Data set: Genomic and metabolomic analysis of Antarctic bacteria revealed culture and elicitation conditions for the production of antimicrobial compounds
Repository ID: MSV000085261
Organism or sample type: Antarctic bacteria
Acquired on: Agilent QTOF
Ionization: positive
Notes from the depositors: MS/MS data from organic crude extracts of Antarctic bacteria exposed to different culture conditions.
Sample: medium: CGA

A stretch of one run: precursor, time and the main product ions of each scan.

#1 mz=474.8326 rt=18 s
Mass,Abund
64.975,15
84.959,78
90.977,5
96.927,7
140.916,100
142.912,17
144.911,6
144.931,7
168.878,5

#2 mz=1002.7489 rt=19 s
Mass,Abund
90.976,40
92.977,6
158.963,7
220.932,16
226.945,5
272.949,11
273.873,4
286.899,5
288.920,100
289.929,6
350.893,7
355.883,7
356.901,6
442.886,6
477.900,5

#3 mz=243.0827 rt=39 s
Mass,Abund
52.946,18
55.934,51
56.942,33
60.983,30
65.038,24
68.049,76
68.996,12
70.064,100
71.006,23
71.064,14
80.963,25
92.054,25
119.964,14
140.045,28
143.899,20

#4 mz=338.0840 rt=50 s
Mass,Abund
56.048,19
56.963,19
60.985,26
91.057,49
93.991,54
100.010,28
107.017,20
112.018,27
115.050,46
117.051,61
123.001,25
125.015,60
138.007,41
155.897,54
164.026,40
183.036,15
188.014,100

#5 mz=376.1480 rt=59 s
Mass,Abund
55.934,5
65.038,100
69.034,50
72.084,24
77.039,34
105.032,27
118.955,37
124.036,38
130.060,7
145.071,37
167.058,41
183.085,26
197.097,41
250.992,28

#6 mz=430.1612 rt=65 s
Mass,Abund
53.032,12
55.012,7
56.006,4
56.043,16
57.028,4
58.059,34
81.024,43
84.035,7
86.050,7
107.001,16
109.016,35
110.018,4
137.009,100
138.011,6
192.044,5

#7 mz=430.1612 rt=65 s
Mass,Abund
53.032,6
55.011,8
56.043,12
57.027,5
58.059,19
81.025,24
107.000,8
109.016,14
137.008,100

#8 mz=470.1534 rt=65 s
Mass,Abund
56.042,47
57.026,24
58.055,29
86.047,37
97.067,34
101.064,14
137.009,100
154.071,22
154.084,7
198.095,25
207.017,12
217.024,13
240.983,28

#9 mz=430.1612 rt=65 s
Mass,Abund
53.033,11
55.012,10
56.043,16
57.027,7
58.059,24
81.024,29
84.035,6
107.000,5
109.015,22
137.008,100
138.011,5

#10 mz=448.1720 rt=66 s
Mass,Abund
53.032,6
55.012,4
56.044,11
58.059,16
74.052,6
81.024,17
84.035,6
86.051,5
107.000,5
109.017,10
137.008,100
138.011,7

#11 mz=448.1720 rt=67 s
Mass,Abund
53.033,10
55.011,9
56.043,13
58.058,14
59.062,4
81.024,27
84.033,5
86.049,6
106.998,8
109.016,19
136.048,4
137.008,100
138.014,9

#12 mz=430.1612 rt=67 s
Mass,Abund
53.033,9
55.011,6
56.042,24
57.026,5
58.058,25
81.024,35
82.026,4
101.063,5
109.015,19
111.017,5
137.007,100
138.006,4

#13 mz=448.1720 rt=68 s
Mass,Abund
53.033,7
55.011,6
56.044,8
58.022,6
58.059,13
74.050,5
81.024,20
84.035,10
107.002,7
109.015,14
137.008,100
138.012,9

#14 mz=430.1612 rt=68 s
Mass,Abund
53.032,16
55.012,15
56.044,24
57.027,7
58.029,4
58.059,45
70.057,5
75.083,9
81.024,50
84.035,7
86.050,14
107.002,12
109.015,40
137.008,100
138.011,13
147.022,7

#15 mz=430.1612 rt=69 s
Mass,Abund
53.032,17
55.011,14
56.043,21
57.027,9
58.059,28
75.081,6
81.024,48
84.034,11
85.066,7
86.048,10
107.000,12
109.015,30
128.048,5
137.007,100
138.011,11

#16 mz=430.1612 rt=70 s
Mass,Abund
53.032,14
55.010,7
56.042,11
58.058,31
81.024,38
84.034,7
84.069,9
85.033,5
85.065,5
86.050,5
107.001,9
109.016,10
137.006,100

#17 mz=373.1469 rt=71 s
Mass,Abund
55.038,70
79.033,100
91.028,35
157.017,14
157.034,20
164.007,18
170.020,55
171.030,65
177.025,23

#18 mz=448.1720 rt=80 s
Mass,Abund
53.033,6
56.043,11
58.059,4
74.052,19
75.053,4
81.025,19
109.018,16
137.009,100
138.013,6

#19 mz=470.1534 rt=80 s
Mass,Abund
53.034,5
56.042,18
92.037,32
107.039,19
107.992,33
117.061,41
130.047,30
132.062,33
136.056,43
137.003,31
141.086,63
153.018,70
154.077,42
157.990,48
169.998,12
177.990,67
178.970,21
199.028,100
215.009,14
240.006,48
240.998,10
269.056,15
295.975,29
321.101,51

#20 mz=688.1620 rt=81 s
Mass,Abund
60.039,28
81.024,5
109.017,5
123.030,17
136.025,8
137.009,100
138.013,7
150.039,48
151.042,6
157.044,7
178.030,56
179.031,6
224.032,53
225.035,12

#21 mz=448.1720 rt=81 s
Mass,Abund
53.033,8
56.044,7
57.028,4
58.057,8
74.053,20
81.024,20
86.051,6
107.002,6
109.017,17
137.009,100
138.014,12

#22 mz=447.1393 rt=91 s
Mass,Abund
53.024,18
55.004,11
56.034,10
58.050,5
59.033,8
81.012,48
86.037,6
106.983,14
109.000,31
115.031,7
116.040,6
136.988,100
137.991,19

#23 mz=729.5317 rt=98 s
Mass,Abund
69.047,16
93.038,17
95.052,42
107.048,16
121.059,16
143.037,26
145.051,52
157.046,13
159.061,24
169.043,33
170.049,23
171.057,29
183.054,14
185.068,70
195.044,13
197.066,15
203.071,29
211.075,36
229.079,100
237.081,16
243.091,35
251.094,66
253.111,16
255.083,30
269.098,15
281.131,16
293.124,35
311.129,28

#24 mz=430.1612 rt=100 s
Mass,Abund
53.016,7
54.996,9
56.027,15
58.041,37
81.000,41
86.024,7
106.969,12
108.984,21
136.968,100
137.970,5

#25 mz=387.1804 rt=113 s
Mass,Abund
51.018,4
67.047,4
77.029,55
78.035,4
79.044,39
91.044,14
93.057,8
103.042,6
105.058,100
106.062,9
169.068,5
183.068,4

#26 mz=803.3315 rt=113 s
Mass,Abund
109.014,8
127.016,5
183.041,23
184.045,6
195.040,100
213.044,23
269.067,24
270.067,5
281.065,81
282.065,10
299.072,15
355.092,28
367.090,21
441.116,5

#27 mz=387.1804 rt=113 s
Mass,Abund
65.030,4
67.046,4
69.025,5
77.029,46
78.031,7
79.045,40
91.042,8
103.041,19
105.057,100
106.060,12
118.047,11
167.047,4
169.073,6
170.082,5
270.092,4

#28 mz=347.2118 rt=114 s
Mass,Abund
57.052,5
65.021,29
77.016,22
79.033,9
91.030,13
92.025,24
101.008,5
103.027,5
116.018,17
117.026,11
117.040,7
128.013,20
129.021,10
131.036,8
132.052,5
142.027,12
143.034,13
144.036,6
158.047,6
191.018,6
192.020,7
193.029,6
194.043,6
218.022,15
219.032,100
220.038,40
221.041,5
243.024,5

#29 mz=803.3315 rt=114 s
Mass,Abund
108.998,5
124.917,6
183.010,9
195.011,87
196.011,6
213.013,34
269.029,45
281.024,100
283.029,12
299.026,19
301.031,4
343.047,4
355.043,26
356.053,4
367.035,16
386.044,5
441.050,7
454.051,4
539.089,5

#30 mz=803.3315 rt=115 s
Mass,Abund
127.038,11
141.099,6
183.064,27
184.062,7
195.062,100
196.062,11
213.077,17
269.098,31
270.162,7
271.106,7
281.098,79
282.102,21
283.107,8
295.079,6
299.105,17
300.115,7
355.137,11
357.143,5
367.130,15
368.150,4
385.145,11
454.170,5
